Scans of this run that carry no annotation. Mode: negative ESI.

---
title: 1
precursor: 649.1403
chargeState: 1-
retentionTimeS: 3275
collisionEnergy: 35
Mz: [293.2914, 473.4193, 487.1734, 491.4236, 503.1608, 543.0411, 551.3925, 587.5212, 589.4249, 604.4734, 605.3423, 607.3902, 613.3476, 616.2047, 617.4565, 627.4246, 630.3959, 631.3655]
intensity: [4, 100, 7, 6, 5, 5, 7, 11, 10, 11, 65, 10, 9, 11, 5, 7, 20, 45]

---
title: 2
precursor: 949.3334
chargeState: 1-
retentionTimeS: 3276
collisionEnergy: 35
Mz: [905.3633]
intensity: [100]

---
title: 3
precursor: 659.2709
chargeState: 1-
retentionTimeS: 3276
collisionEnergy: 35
Mz: [504.3566, 536.2577, 615.3873, 627.3707, 641.4269]
intensity: [12, 100, 3, 6, 4]

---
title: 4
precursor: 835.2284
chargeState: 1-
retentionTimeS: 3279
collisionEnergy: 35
Mz: [791.2681]
intensity: [100]

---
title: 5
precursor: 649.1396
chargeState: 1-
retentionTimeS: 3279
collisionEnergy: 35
Mz: [287.0189, 399.1274, 468.5255, 471.5123, 472.7836, 473.4962, 505.5496, 516.6584, 542.6823, 554.5538, 587.4742, 588.4086, 604.5289, 605.3714, 606.5013, 619.4247, 630.4172, 631.3845]
intensity: [6, 6, 6, 8, 9, 48, 10, 7, 11, 7, 17, 19, 25, 100, 6, 13, 34, 33]

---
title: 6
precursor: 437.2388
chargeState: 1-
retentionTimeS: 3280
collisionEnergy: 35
Mz: [161.0432, 305.1772]
intensity: [12, 100]

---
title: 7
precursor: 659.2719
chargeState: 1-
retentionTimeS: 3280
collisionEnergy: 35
Mz: [504.3035, 536.2620, 609.3895, 627.2930, 641.3729]
intensity: [11, 100, 4, 11, 5]

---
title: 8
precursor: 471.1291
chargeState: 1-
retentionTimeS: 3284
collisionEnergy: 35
Mz: [163.0538, 307.1231, 325.2117, 427.2025, 453.2000]
intensity: [12, 100, 39, 56, 3]

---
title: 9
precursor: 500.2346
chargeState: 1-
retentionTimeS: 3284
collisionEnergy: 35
Mz: [195.2001, 291.0296, 335.9072, 345.3088, 346.1842, 354.0911, 412.0448, 418.0672, 420.3286, 440.2602, 441.7552, 452.4321, 453.1181, 466.2421, 468.3243, 481.3907, 482.2798, 486.2099]
intensity: [24, 17, 17, 57, 33, 21, 25, 25, 27, 55, 39, 16, 70, 19, 17, 87, 100, 18]

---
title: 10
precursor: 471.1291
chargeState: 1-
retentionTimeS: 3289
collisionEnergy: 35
Mz: [162.9866, 307.1370, 325.1202, 427.2152, 453.1199]
intensity: [14, 100, 29, 56, 3]

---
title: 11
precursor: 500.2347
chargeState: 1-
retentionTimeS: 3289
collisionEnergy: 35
Mz: [226.9981, 332.9582, 343.2744, 346.1172, 367.3187, 412.3070, 428.0139, 446.3373, 452.2866, 453.4107, 454.2415, 455.3362, 456.2708, 462.4221, 463.7560, 468.1886, 481.7585, 482.5808]
intensity: [18, 17, 36, 59, 23, 20, 20, 14, 16, 32, 72, 33, 81, 17, 38, 15, 100, 33]

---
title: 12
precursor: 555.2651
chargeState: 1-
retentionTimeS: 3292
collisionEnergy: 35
Mz: [509.3818]
intensity: [100]

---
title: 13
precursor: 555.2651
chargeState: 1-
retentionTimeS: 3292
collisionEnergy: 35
Mz: [389.1892, 408.1331, 448.5228, 469.2803, 496.1848, 510.2448, 512.2404, 514.5426, 534.3312, 538.2218]
intensity: [3, 3, 3, 6, 3, 100, 7, 5, 3, 8]

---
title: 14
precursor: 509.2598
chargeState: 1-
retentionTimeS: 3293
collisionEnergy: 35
Mz: [275.1056, 289.1888, 307.1329, 347.2985, 377.1356, 403.2697, 421.3506, 439.3434, 463.1417]
intensity: [3, 9, 5, 3, 7, 3, 100, 11, 4]

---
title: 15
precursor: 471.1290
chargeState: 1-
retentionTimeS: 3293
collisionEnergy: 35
Mz: [162.9926, 307.1651, 325.1276, 427.2078, 453.2590]
intensity: [12, 100, 21, 52, 4]

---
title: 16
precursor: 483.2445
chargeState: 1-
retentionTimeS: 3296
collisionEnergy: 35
Mz: [437.2997]
intensity: [100]

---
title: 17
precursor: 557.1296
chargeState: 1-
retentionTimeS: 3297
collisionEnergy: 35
Mz: [471.0173, 510.3091, 513.1002]
intensity: [5, 47, 100]

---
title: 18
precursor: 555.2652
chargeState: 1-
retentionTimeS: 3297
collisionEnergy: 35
Mz: [210.1808, 230.2804, 322.3492, 431.2664, 434.3812, 441.2423, 472.2089, 476.5717, 496.3375, 510.1699, 526.2972]
intensity: [4, 6, 7, 29, 9, 7, 10, 12, 17, 100, 3]

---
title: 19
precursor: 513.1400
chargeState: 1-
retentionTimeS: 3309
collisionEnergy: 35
Mz: [163.0018, 187.0522, 325.0764, 349.0948, 409.4022, 469.2819]
intensity: [53, 4, 9, 100, 4, 64]

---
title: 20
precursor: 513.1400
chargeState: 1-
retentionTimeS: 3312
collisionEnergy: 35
Mz: [162.9754, 187.1655, 325.2102, 349.1508, 469.2641]
intensity: [61, 4, 7, 100, 68]

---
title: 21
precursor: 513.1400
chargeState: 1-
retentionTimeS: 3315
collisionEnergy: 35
Mz: [163.0267, 187.0397, 325.1937, 349.1880, 469.1838]
intensity: [64, 5, 9, 100, 61]

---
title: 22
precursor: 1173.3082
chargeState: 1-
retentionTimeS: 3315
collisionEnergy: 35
Mz: [546.3917, 596.1312, 608.6085, 609.6895, 611.5746, 625.6280, 741.4575, 826.3833, 859.7039, 951.6013, 992.2605, 996.3051, 1010.1880, 1127.6956, 1128.5400, 1130.2527, 1131.3976, 1155.1696]
intensity: [12, 12, 33, 19, 14, 20, 21, 17, 26, 13, 16, 18, 99, 20, 12, 35, 11, 100]

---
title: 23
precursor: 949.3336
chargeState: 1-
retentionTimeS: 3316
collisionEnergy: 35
Mz: [905.3856]
intensity: [100]

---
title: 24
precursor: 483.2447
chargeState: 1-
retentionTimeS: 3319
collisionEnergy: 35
Mz: [437.3038]
intensity: [100]

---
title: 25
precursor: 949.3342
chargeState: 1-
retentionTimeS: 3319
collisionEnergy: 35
Mz: [905.3566]
intensity: [100]

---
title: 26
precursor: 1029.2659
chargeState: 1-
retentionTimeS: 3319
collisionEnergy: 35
Mz: [431.5292, 643.8591, 705.2778, 845.3058, 889.2878, 985.2664, 1011.3920]
intensity: [100, 30, 9, 27, 14, 18, 13]

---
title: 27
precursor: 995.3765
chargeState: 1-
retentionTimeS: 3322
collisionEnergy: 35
Mz: [510.4352, 544.8022, 550.6562, 557.2710, 564.2140, 632.1361, 667.1680, 688.6659, 789.3751, 803.8198, 813.1035, 859.3456, 893.2480, 950.4138, 951.2952, 958.3114, 976.3799, 977.5164]
intensity: [12, 25, 9, 24, 19, 17, 28, 21, 30, 23, 26, 11, 60, 100, 14, 8, 40, 42]

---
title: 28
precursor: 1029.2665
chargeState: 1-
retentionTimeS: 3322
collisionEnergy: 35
Mz: [659.0741, 825.5729, 851.7096, 869.3999, 938.5389, 985.3132, 1009.4045, 1010.4263, 1011.3054]
intensity: [100, 33, 89, 15, 47, 30, 73, 48, 61]

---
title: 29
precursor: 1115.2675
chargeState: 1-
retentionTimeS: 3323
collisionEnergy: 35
Mz: [349.4200, 350.2254, 514.0994, 523.5445, 581.3793, 610.3941, 640.1379, 711.1156, 842.6913, 854.0713, 861.3966, 887.5387, 1015.9689, 1073.0254, 1081.8425, 1099.9951]
intensity: [23, 69, 22, 17, 66, 62, 100, 35, 74, 27, 32, 40, 28, 60, 15, 56]

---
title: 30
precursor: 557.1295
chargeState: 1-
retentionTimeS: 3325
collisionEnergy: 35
Mz: [349.1683, 471.1304, 513.1197]
intensity: [3, 6, 100]

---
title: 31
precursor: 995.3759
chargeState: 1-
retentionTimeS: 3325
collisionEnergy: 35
Mz: [407.2534, 457.3000, 563.1871, 581.5779, 587.1191, 605.3739, 615.4641, 671.0140, 701.4242, 819.6711, 861.4850, 864.2155, 883.9003, 901.5426, 950.2664, 951.2738, 976.3247, 977.2893]
intensity: [12, 13, 22, 20, 16, 41, 16, 22, 15, 18, 13, 18, 17, 25, 67, 71, 16, 100]

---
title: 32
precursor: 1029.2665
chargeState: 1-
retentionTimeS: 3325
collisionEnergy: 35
Mz: [427.3868, 453.1966, 494.5163, 553.5632, 702.2190, 865.5277, 885.3555, 952.6792, 985.4059, 1011.4333]
intensity: [30, 100, 28, 32, 24, 20, 30, 23, 69, 69]

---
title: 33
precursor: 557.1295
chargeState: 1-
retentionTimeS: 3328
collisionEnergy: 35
Mz: [349.2917, 471.1786, 513.1900]
intensity: [3, 4, 100]

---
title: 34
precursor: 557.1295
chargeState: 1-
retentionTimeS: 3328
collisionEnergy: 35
Mz: [163.0742, 513.1438, 514.1429]
intensity: [4, 60, 100]

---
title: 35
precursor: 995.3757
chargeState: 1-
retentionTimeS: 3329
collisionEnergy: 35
Mz: [409.4615, 545.5621, 562.4753, 597.5774, 607.4650, 698.2727, 747.3142, 750.4851, 771.4033, 789.3574, 795.2960, 801.5316, 814.2411, 932.6846, 950.3297, 951.5657, 963.6554, 976.4672]
intensity: [9, 9, 8, 11, 9, 10, 21, 9, 13, 37, 11, 14, 14, 8, 100, 17, 8, 35]

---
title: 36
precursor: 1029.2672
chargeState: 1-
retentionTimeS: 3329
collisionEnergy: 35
Mz: [308.2335, 503.4162, 601.8554, 655.6039, 691.6250, 826.2576, 875.6962, 886.7694, 905.5203, 926.3745, 943.4159, 944.2098, 969.3755, 985.4741, 986.5432, 1000.3970, 1011.5398, 1012.4469]
intensity: [36, 27, 20, 22, 32, 57, 11, 23, 17, 27, 72, 14, 29, 47, 100, 41, 49, 48]

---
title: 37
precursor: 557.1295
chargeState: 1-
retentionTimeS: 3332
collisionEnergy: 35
Mz: [349.1743, 471.2017, 513.1830]
intensity: [3, 5, 100]

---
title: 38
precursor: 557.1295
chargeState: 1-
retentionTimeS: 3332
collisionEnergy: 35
Mz: [472.3182, 513.1439, 514.1700]
intensity: [5, 28, 100]

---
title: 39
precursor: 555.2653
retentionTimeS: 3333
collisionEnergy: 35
Mz: [308.2482, 327.1214, 333.0674, 391.2233, 419.2339, 450.4813, 463.3875, 493.0469, 509.1877, 511.4239, 537.3580]
intensity: [4, 5, 9, 16, 3, 15, 8, 4, 100, 19, 31]

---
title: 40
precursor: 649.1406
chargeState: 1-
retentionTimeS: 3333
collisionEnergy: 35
Mz: [272.2693, 283.0792, 321.1255, 470.2464, 474.1655, 486.3929, 553.3049, 586.5240, 587.6147, 589.3802, 604.1338, 605.3292, 607.2703, 611.2689, 612.3712, 613.4849, 630.5926, 631.3478]
intensity: [17, 5, 9, 5, 6, 5, 11, 4, 7, 8, 12, 100, 10, 5, 5, 14, 17, 23]

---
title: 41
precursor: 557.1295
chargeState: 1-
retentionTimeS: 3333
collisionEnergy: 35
Mz: [515.2212, 541.4240]
intensity: [100, 3]

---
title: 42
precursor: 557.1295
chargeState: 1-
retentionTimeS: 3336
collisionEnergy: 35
Mz: [329.3713, 350.2752, 418.2908, 470.4116, 471.5430, 496.3480, 511.4858, 512.7620, 513.5761, 514.2709, 539.6657, 540.4095]
intensity: [5, 4, 3, 5, 4, 4, 3, 4, 25, 100, 3, 4]

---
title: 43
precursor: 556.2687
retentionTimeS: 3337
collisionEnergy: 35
Mz: [179.1338, 227.2243, 272.2825, 380.8251, 386.4028, 391.9663, 422.1691, 466.3516, 469.9414, 478.1329, 493.3422, 496.5839, 506.1214, 510.3727, 512.2682, 513.5247, 524.1347, 538.2763]
intensity: [4, 5, 7, 8, 4, 23, 7, 6, 15, 5, 65, 12, 6, 100, 7, 11, 10, 26]

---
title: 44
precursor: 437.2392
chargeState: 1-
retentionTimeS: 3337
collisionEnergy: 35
Mz: [161.0451, 233.1027, 305.2585, 392.3702]
intensity: [12, 3, 100, 3]

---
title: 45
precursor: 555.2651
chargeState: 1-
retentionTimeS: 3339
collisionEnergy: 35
Mz: [364.9417, 509.3285, 511.7584]
intensity: [4, 100, 5]

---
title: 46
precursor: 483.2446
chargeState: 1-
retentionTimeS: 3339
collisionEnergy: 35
Mz: [437.3128]
intensity: [100]

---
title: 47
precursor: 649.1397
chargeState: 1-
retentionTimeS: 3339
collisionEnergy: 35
Mz: [254.0252, 270.9081, 272.0995, 306.0793, 340.9754, 375.2972, 473.2980, 547.4614, 561.6290, 567.3996, 571.4230, 589.2024, 604.7204, 605.3277, 607.0793, 629.7542, 630.4641, 631.2842]
intensity: [9, 8, 26, 5, 7, 10, 7, 4, 5, 4, 5, 4, 19, 100, 5, 4, 12, 21]

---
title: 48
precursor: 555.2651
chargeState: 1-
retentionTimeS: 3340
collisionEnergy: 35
Mz: [218.2038, 278.8667, 307.2427, 393.0342, 400.9319, 402.3835, 418.5118, 422.2480, 433.2905, 470.1784, 493.3920, 495.0000, 510.2574, 512.1515, 512.9296, 527.0820, 528.5068, 538.3444]
intensity: [6, 6, 6, 11, 5, 6, 8, 6, 15, 12, 6, 9, 100, 25, 6, 6, 12, 16]

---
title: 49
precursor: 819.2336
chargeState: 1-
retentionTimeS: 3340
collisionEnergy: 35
Mz: [775.2736, 800.3997]
intensity: [100, 3]

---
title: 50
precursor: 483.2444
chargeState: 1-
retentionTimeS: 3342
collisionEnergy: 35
Mz: [437.3006]
intensity: [100]

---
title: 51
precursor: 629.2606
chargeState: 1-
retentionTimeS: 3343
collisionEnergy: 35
Mz: [585.4149, 611.2995]
intensity: [100, 4]

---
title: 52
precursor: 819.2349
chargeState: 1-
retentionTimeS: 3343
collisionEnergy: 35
Mz: [545.1747, 775.3029]
intensity: [3, 100]

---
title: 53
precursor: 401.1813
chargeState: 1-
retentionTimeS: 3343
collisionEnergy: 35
Mz: [161.1054, 233.1554, 239.0498, 248.0486, 268.9819, 294.9686, 301.0314, 311.2191, 313.3152, 321.1569, 327.0708, 357.0776, 367.3528, 369.3844, 372.2045, 373.2932, 383.2174, 385.4717]
intensity: [13, 35, 18, 12, 74, 23, 9, 17, 19, 39, 21, 46, 12, 38, 11, 19, 100, 12]

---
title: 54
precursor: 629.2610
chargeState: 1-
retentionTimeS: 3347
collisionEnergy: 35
Mz: [585.3004]
intensity: [100]

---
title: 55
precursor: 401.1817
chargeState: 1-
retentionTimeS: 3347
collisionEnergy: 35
Mz: [148.8862, 198.8726, 213.1970, 221.1496, 231.2745, 233.2550, 268.2269, 269.1583, 277.1551, 311.1897, 321.2335, 327.6703, 341.3763, 357.2860, 383.4168, 386.1659]
intensity: [34, 23, 26, 19, 21, 9, 21, 100, 16, 46, 8, 24, 16, 48, 88, 27]

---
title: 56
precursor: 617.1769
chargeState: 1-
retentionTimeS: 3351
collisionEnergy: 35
Mz: [307.2039, 308.1422, 425.1239, 427.2442, 428.2888, 429.3482, 451.2617, 452.2715, 469.1852, 470.2033, 471.2025, 472.2166, 473.2411, 510.3981, 513.2575, 514.2806, 554.1837, 572.3020]
intensity: [8, 10, 8, 12, 41, 8, 9, 24, 31, 85, 52, 100, 25, 19, 9, 25, 25, 8]

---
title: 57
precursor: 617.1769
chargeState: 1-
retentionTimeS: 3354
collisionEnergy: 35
Mz: [307.3051, 308.0963, 350.2596, 426.1780, 427.1931, 428.2493, 429.2195, 451.2142, 452.1566, 469.2278, 470.2144, 471.2057, 472.1803, 473.3223, 510.2000, 514.2065, 515.1550, 554.2302]
intensity: [12, 12, 11, 13, 14, 35, 9, 10, 21, 30, 98, 54, 100, 24, 16, 28, 9, 26]

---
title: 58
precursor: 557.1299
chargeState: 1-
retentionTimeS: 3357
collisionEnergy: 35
Mz: [162.9932, 349.2283, 513.1677]
intensity: [5, 7, 100]

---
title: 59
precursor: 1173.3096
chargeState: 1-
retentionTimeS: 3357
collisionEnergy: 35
Mz: [545.1002, 563.4579, 833.6636, 834.6068, 940.0463, 984.5078, 991.4816, 1009.5005, 1027.2007, 1124.4515, 1128.4751, 1137.5984, 1141.7922, 1154.4843, 1155.3365]
intensity: [100, 99, 26, 43, 13, 90, 35, 16, 79, 26, 53, 30, 65, 86, 39]

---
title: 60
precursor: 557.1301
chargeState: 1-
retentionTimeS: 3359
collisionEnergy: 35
Mz: [163.0604, 349.1268, 469.2711, 471.2396, 513.1292]
intensity: [3, 8, 4, 3, 100]

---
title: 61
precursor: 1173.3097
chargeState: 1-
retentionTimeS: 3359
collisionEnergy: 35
Mz: [563.5538, 596.2002, 609.3931, 668.2185, 834.3085, 843.5493, 997.3176, 1057.9523, 1083.0823, 1091.5632, 1124.9160, 1128.8168, 1129.5056, 1154.6609, 1155.9310]
intensity: [19, 16, 41, 15, 40, 54, 39, 16, 57, 46, 31, 100, 52, 78, 26]

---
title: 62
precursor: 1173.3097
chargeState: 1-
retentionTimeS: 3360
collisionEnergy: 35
Mz: [524.9851, 563.0016, 565.0871, 677.9390, 691.5958, 866.3727, 893.3844, 997.6017, 1093.0540, 1095.2958, 1111.6650, 1156.9668]
intensity: [34, 22, 24, 46, 100, 27, 33, 93, 26, 73, 77, 81]

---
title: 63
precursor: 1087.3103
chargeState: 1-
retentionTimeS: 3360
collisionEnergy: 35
Mz: [375.3865, 455.4773, 523.1162, 549.4464, 595.3001, 657.3572, 745.7037, 757.5060, 775.6496, 793.6354, 859.1664, 863.1812, 923.2092, 925.5502, 955.8971, 1000.3256, 1043.5533, 1055.3718]
intensity: [5, 7, 7, 5, 18, 7, 8, 5, 7, 6, 10, 8, 19, 100, 4, 5, 9, 7]

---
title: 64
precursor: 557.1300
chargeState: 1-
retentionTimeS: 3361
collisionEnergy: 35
Mz: [349.1892, 471.2462, 513.1203]
intensity: [7, 4, 100]

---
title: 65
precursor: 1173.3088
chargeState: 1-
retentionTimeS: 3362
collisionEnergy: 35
Mz: [563.2720, 586.4093, 770.6873, 835.4425, 997.4242, 1029.3694, 1129.6448]
intensity: [55, 27, 93, 22, 100, 39, 60]

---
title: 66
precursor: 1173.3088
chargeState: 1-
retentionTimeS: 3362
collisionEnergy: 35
Mz: [417.4085, 545.2942, 564.4129, 566.6616, 615.3391, 702.1761, 804.2756, 846.2146, 903.0979, 930.6556, 988.6282, 998.4297, 1072.2439, 1129.5284, 1130.5529, 1144.2203]
intensity: [13, 34, 100, 37, 35, 73, 21, 29, 30, 28, 19, 77, 11, 94, 57, 43]

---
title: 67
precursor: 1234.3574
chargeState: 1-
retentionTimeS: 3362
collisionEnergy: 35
Mz: [476.3709, 543.3974, 616.1827, 675.2957, 799.4648, 893.7678, 1189.6223, 1190.2396, 1215.0505, 1216.1399]
intensity: [18, 34, 29, 15, 9, 100, 29, 17, 29, 9]

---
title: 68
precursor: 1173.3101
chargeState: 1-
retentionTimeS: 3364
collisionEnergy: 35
Mz: [513.4258, 557.3101, 615.2500, 1093.8257, 1111.8597, 1129.3750, 1130.4329]
intensity: [13, 19, 100, 11, 13, 10, 3]

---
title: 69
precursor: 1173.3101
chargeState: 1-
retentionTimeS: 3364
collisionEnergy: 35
Mz: [529.1421, 557.3796, 598.3375, 615.1711, 616.2156, 772.8171, 847.3181, 867.7380, 886.9651, 1052.4807, 1086.2295, 1130.0659, 1156.6033, 1157.3867]
intensity: [20, 11, 4, 41, 100, 10, 14, 15, 6, 9, 19, 13, 7, 10]

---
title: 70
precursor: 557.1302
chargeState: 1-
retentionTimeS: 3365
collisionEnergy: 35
Mz: [350.2667, 513.3123, 514.1819]
intensity: [4, 56, 100]

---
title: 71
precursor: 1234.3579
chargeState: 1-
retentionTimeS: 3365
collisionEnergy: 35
Mz: [675.0494, 737.2352, 1216.7942]
intensity: [100, 12, 19]

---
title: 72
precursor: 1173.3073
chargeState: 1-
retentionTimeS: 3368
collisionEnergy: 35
Mz: [531.2150, 615.0661, 616.0950, 843.2675, 1059.5950, 1071.8596, 1087.7327, 1130.4934, 1131.4238]
intensity: [39, 14, 29, 47, 17, 10, 19, 100, 68]

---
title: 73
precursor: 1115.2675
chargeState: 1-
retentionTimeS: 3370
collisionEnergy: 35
Mz: [1072.5049]
intensity: [100]

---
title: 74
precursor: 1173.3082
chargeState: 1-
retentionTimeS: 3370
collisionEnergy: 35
Mz: [487.2044, 615.2849, 805.4286, 994.4714, 1037.3987, 1130.7319, 1138.7085, 1157.9155]
intensity: [16, 33, 48, 36, 15, 100, 12, 48]

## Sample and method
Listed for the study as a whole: Petroselinum crispum, blank sample
Instrument: LTQ-FT (Thermo Fisher Scientific)
Run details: cultivar: Paramount; tissue: shoot; treatment: cultivation shelf grown
Title: LC-MS analysis of parsley
Repository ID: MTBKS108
